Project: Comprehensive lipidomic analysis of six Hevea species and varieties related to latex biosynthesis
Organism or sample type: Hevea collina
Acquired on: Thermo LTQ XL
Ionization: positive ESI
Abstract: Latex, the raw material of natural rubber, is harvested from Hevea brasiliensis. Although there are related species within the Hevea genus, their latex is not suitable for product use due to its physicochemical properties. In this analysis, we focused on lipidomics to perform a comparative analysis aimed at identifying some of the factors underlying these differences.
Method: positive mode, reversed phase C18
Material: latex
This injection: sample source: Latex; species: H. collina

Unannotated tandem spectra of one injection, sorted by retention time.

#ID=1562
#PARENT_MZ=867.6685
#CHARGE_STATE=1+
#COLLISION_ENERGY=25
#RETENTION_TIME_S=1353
#m/e	Int.
397.381	999
867.671	700
665.113	263
348.844	251
479.564	247
464.219	243
321.716	232
395.048	229
469.892	227
511.439	222
555.134	220
836.682	216
305.769	202

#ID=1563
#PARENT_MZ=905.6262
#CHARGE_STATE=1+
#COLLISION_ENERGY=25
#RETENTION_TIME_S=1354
#m/e	Int.
905.623	999
440.076	198
413.412	183
537.199	171
421.245	170
151.882	167
103.964	161
116.015	159
151.144	151

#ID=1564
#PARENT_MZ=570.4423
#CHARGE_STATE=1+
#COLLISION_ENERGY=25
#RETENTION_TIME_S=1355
#m/e	Int.
570.443	999
364.277	160
403.837	55
113.056	54
253.841	51
253.814	50
316.364	50
338.759	47

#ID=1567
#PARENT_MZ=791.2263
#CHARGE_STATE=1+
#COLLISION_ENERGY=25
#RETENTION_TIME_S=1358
#m/e	Int.
791.224	999
121.028	949
213.054	583
789.215	264
789.616	232
197.064	127
103.144	105
247.167	90
105.888	88
262.009	78

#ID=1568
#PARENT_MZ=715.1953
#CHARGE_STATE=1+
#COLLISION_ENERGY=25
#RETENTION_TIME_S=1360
#m/e	Int.
697.180	999
121.028	971
713.196	240
129.947	156
237.239	153
554.982	152
451.064	140
392.070	137
241.238	134

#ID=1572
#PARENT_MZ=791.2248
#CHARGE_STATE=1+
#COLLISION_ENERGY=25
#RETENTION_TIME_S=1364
#m/e	Int.
791.225	999
121.028	673
213.054	491
789.210	270
697.181	152
789.640	108
454.089	95
347.897	89
368.198	84
340.061	76
328.992	72

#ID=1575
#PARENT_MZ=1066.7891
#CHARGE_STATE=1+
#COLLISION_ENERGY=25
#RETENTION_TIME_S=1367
#m/e	Int.
291.231	999
819.491	631
216.164	608
608.089	583
757.488	583
394.868	581
315.193	570
602.342	564
153.163	542

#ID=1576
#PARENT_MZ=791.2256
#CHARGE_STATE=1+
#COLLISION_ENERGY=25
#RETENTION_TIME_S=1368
#m/e	Int.
791.226	999
121.028	979
213.054	463
789.208	248
697.174	244
789.600	139
347.054	96
374.945	95
687.199	92
251.979	87
631.670	83
763.360	83
266.890	82
734.735	81
106.126	77
103.991	72

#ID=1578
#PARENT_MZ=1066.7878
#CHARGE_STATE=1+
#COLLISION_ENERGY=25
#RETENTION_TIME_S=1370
#m/e	Int.
100.932	999
206.817	886
433.655	813
862.179	782
161.977	757
993.144	752
501.606	726
118.019	659
198.025	640

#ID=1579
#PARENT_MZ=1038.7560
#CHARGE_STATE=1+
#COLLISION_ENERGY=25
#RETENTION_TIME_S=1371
#m/e	Int.
452.938	999
395.044	994
970.922	954
327.704	899
235.132	843
863.319	835
260.800	834
560.340	827
177.018	827
416.886	825
647.749	813
453.679	811
835.517	807
965.450	777
320.166	769
560.276	767
210.242	766
260.818	757
304.366	729

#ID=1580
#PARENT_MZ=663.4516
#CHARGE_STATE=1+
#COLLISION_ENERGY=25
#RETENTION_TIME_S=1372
#m/e	Int.
663.454	999
551.330	790
607.391	784
495.264	652
515.885	263
439.204	229
204.958	223
609.721	219
265.956	210
196.850	208
564.358	185
421.663	181
486.311	176
410.844	172

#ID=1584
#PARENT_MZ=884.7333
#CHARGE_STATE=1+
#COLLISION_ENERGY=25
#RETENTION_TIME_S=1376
#m/e	Int.
121.028	999
213.054	960
188.075	249
397.375	239
468.329	237
168.066	229
152.812	175

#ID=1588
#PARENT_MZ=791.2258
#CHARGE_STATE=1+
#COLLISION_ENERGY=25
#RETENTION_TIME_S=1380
#m/e	Int.
791.224	999
121.028	765
213.054	573
789.213	186
697.186	136
230.183	100
510.219	92
299.831	92
102.976	92
271.303	90
432.966	89
295.353	87
226.106	86
153.149	82

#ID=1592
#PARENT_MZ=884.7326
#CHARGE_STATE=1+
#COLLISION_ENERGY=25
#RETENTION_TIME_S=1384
#m/e	Int.
121.028	999
213.054	951
468.329	396
126.054	307
397.381	250
317.048	204
266.328	196
787.293	193
195.098	189
190.851	187
660.172	187
586.572	184
289.123	181
280.984	180
207.974	175
550.092	170
113.036	168
788.330	160
109.965	149

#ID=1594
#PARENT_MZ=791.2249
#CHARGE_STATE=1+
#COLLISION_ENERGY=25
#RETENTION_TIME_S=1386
#m/e	Int.
791.223	999
121.028	726
213.054	494
789.205	299
697.175	115
625.863	90
229.218	89
262.202	83
549.716	78
264.826	71
516.140	71
787.508	69
650.669	67
186.970	65
109.843	61

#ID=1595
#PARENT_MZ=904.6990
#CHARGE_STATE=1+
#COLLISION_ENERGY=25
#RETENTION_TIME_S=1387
#m/e	Int.
904.696	999
772.236	57
189.134	52
280.010	51
256.831	49
570.544	48
519.506	47
109.893	47
328.362	46
161.210	45
618.016	42
109.889	38

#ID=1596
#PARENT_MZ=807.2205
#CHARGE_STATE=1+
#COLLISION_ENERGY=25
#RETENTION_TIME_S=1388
#m/e	Int.
789.210	999
213.054	744
543.153	127
725.344	123
491.225	110
387.695	106
351.125	104
396.209	102
192.109	101
126.060	101
113.104	83

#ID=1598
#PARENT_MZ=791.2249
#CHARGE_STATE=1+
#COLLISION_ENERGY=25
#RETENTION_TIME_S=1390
#m/e	Int.
791.225	999
121.028	985
213.054	510
789.211	347
697.189	150
789.618	127
406.719	90
352.998	89
268.806	87
476.189	85
525.222	82
461.006	81
645.453	80
578.839	79
170.900	74
229.010	68
235.728	67
106.944	62

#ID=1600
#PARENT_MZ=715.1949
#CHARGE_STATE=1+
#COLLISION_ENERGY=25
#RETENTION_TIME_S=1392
#m/e	Int.
697.184	999
121.028	852
647.578	130
479.180	119
454.263	116
179.903	112
140.067	108
306.013	106
135.074	105
101.925	105
347.099	102
586.381	101
371.106	100
271.272	100
140.102	99
113.897	98
308.268	98
467.468	96
123.034	93
177.884	91
104.881	89
336.291	86

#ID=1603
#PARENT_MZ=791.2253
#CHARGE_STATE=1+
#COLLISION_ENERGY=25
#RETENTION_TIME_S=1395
#m/e	Int.
791.223	999
121.028	933
213.054	529
789.208	369
697.175	149
652.988	137
789.612	136
398.759	119
151.040	114
214.056	112
341.053	103
379.005	101
335.950	97
556.102	94
235.133	94
527.233	93
110.974	92
145.184	88
107.147	84

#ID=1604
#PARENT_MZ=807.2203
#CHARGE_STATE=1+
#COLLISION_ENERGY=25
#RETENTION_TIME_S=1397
#m/e	Int.
789.208	999
213.054	798
455.883	122
283.902	118
565.087	112
725.288	106
251.130	106
165.834	101
272.107	98
712.836	96
281.151	93

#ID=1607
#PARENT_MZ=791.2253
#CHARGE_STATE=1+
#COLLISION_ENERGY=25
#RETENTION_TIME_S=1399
#m/e	Int.
647.473	999
791.225	551
121.028	427
213.054	359
789.205	198
697.193	79
733.762	69
216.891	65
572.506	62
584.345	60
763.390	59
714.652	57
634.062	55
400.998	54
194.153	52
296.359	50

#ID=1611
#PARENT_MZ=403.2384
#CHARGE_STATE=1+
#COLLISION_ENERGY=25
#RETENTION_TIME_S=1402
#m/e	Int.
347.176	999
291.114	714
403.239	618
235.052	454
351.172	246
351.409	77
268.244	74
367.109	74
211.984	74
108.071	65

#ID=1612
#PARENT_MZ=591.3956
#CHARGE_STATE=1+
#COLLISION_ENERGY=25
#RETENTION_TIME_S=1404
#m/e	Int.
591.394	999
535.333	37
384.399	23
140.926	20
400.889	17
328.347	16
105.059	14

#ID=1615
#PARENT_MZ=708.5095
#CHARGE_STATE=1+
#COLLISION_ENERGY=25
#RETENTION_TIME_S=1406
#m/e	Int.
663.450	999
607.385	460
495.260	323
551.328	310
708.509	187
647.473	183
308.147	120
139.815	118
495.714	116
180.213	113
387.287	113
100.908	112
576.654	112
309.836	110
360.386	105
587.093	100
307.367	99

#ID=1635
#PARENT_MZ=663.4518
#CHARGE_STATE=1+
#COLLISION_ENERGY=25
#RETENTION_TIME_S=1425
#m/e	Int.
495.265	999
663.450	979
607.390	851
551.331	610
647.476	238
439.203	213
661.471	199
619.325	90
260.781	89
167.178	84
608.787	77
128.991	74
411.990	71
190.026	66

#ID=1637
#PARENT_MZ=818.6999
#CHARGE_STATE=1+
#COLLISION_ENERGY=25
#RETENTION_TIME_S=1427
#m/e	Int.
676.179	999
282.328	976
709.604	895
191.992	889
466.819	832
113.034	831
200.207	816
218.265	804
290.889	777
390.262	711

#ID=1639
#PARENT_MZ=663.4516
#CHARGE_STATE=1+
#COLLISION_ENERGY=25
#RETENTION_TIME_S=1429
#m/e	Int.
607.388	999
495.265	971
663.451	887
551.328	767
661.472	330
439.209	238
122.073	104
386.719	101
396.826	93
332.246	91
592.548	85
188.179	81
222.947	79
285.342	75
112.843	73
110.123	72

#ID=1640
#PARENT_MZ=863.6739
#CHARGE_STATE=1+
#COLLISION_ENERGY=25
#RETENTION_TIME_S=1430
#m/e	Int.
863.670	999
647.490	50
614.895	44
640.253	41
257.950	35
135.107	35
425.446	34
359.169	33
245.060	30

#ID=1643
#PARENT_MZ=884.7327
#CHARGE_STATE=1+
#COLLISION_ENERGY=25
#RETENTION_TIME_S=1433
#m/e	Int.
121.028	999
213.054	715
698.197	232
697.182	230
678.989	175
389.235	168
660.508	167
522.139	161
706.481	158
428.389	157
512.331	157
383.279	155
107.909	155
286.700	147
418.238	146
109.958	145
857.591	143
189.997	139
